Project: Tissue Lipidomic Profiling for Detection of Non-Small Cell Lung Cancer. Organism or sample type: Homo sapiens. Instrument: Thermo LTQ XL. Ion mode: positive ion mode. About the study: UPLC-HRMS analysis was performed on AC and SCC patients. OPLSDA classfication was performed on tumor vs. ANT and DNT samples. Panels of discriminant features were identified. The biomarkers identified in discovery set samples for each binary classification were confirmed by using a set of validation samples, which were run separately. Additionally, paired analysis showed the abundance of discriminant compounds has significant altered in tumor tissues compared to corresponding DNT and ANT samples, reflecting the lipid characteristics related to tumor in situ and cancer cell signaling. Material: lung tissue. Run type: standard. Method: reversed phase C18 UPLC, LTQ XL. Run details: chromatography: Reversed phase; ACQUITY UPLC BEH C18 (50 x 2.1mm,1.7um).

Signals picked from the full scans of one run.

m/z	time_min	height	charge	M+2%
330.338	9.63	1.8e3	-	-
97.038	9.63	1.6e3	-	-
129.101	9.63	1.2e3	-	-
106.949	9.63	8.9e2	-	-
102.129	9.71	3.2e3	-	-
136.074	9.71	1.7e3	-	-
1142.256	9.71	1.5e3	-	-
290.267	9.71	1.5e3	-	-
254.158	9.71	1.3e3	-	-
178.123	9.75	2.1e3	-	-
246.241	9.75	1.7e3	-	-
172.096	9.75	1.2e3	-	-
356.313	9.79	1.8e3	-	-
187.126	9.79	1.7e3	-	-
83.074	9.79	1.0e3	-	-
228.196	9.83	2.2e3	-	-
167.013	9.87	2.3e3	-	-
152.946	9.87	2.0e3	-	-
582.587	9.87	1.9e3	-	-
407.328	9.87	1.7e3	-	-
97.075	9.87	1.4e3	-	-
158.080	9.87	1.0e3	-	-
199.990	9.87	9.3e2	-	-
392.288	9.91	5.7e3	-	-
274.275	9.91	3.5e3	-	-
427.387	9.91	1.2e3	-	-
177.034	9.95	2.7e3	-	-
104.106	9.95	1.9e3	-	-
98.095	9.95	1.5e3	-	-
251.142	9.95	1.3e3	-	-
197.377	9.99	7.0e3	-	-
121.120	9.99	5.1e3	-	-
179.090	9.99	1.7e3	-	-
241.763	9.99	1.5e3	-	-
62.059	9.99	1.4e3	-	-
121.124	10.03	4.0e3	-	-
358.369	10.03	2.6e3	-	-
118.121	10.03	2.2e3	-	-
79.021	10.03	2.0e3	-	-
284.293	10.03	1.9e3	-	-
370.293	10.03	1.7e3	-	-
221.058	10.03	1.7e3	-	-
53.539	10.03	1.4e3	-	-
153.101	10.03	1.3e3	-	-
279.150	10.03	1.1e3	-	-
78.943	10.03	9.7e2	-	-
172.133	10.07	2.5e3	-	-
191.022	10.07	1.5e3	-	-
301.142	10.07	1.5e3	-	-
121.064	10.07	1.4e3	-	-
524.792	10.07	1.3e3	-	-
128.070	10.11	3.0e3	-	-
98.059	10.11	9.7e2	-	-
96.047	10.15	6.7e3	-	-
85.058	10.15	5.6e3	-	-
80.023	10.15	2.0e3	-	-
237.092	10.19	2.8e3	-	-
330.338	10.19	2.0e3	-	-
383.395	10.19	1.6e3	-	-
139.057	10.23	4.1e3	-	-
384.333	10.23	2.3e3	-	-
429.392	10.23	1.8e3	-	-
324.219	10.27	6.1e3	-	-
328.286	10.27	5.2e3	-	-
460.265	10.31	2.3e3	-	-
384.334	10.35	4.4e3	-	-
282.122	10.35	1.4e3	-	-
252.142	10.35	1.2e3	-	-
178.123	10.39	2.1e3	-	-
339.331	10.39	1.6e3	-	-
54.026	10.39	1.5e3	-	-
332.146	10.43	3.9e3	-	-
70.064	10.43	1.2e3	-	-
522.570	10.47	1.1e4	1	-
522.637	10.47	6.4e3	-	-
199.280	10.47	4.5e3	-	-
800.742	10.47	3.2e3	1	-
110.059	10.47	3.1e3	-	-
525.610	10.47	2.7e3	-	-
356.312	10.47	2.5e3	-	-
98.095	10.47	2.1e3	-	-
413.262	10.47	2.1e3	-	-
203.221	10.47	1.9e3	-	-
88.570	10.47	1.8e3	-	-
199.291	10.47	1.8e3	-	-
196.124	10.47	1.7e3	-	-
199.275	10.47	1.6e3	-	-
283.930	10.47	1.3e3	-	-
88.573	10.47	1.3e3	-	-
199.285	10.51	6.9e3	-	-
797.131	10.51	5.4e3	-	-
457.432	10.51	4.8e3	-	-
70.934	10.51	3.6e3	-	-
167.013	10.51	2.9e3	-	-
109.075	10.51	2.2e3	-	-
68.765	10.51	1.8e3	-	-
230.174	10.51	1.5e3	-	-
53.532	10.51	1.1e3	-	-
523.611	10.55	8.4e3	-	-
522.626	10.55	8.0e3	1	-
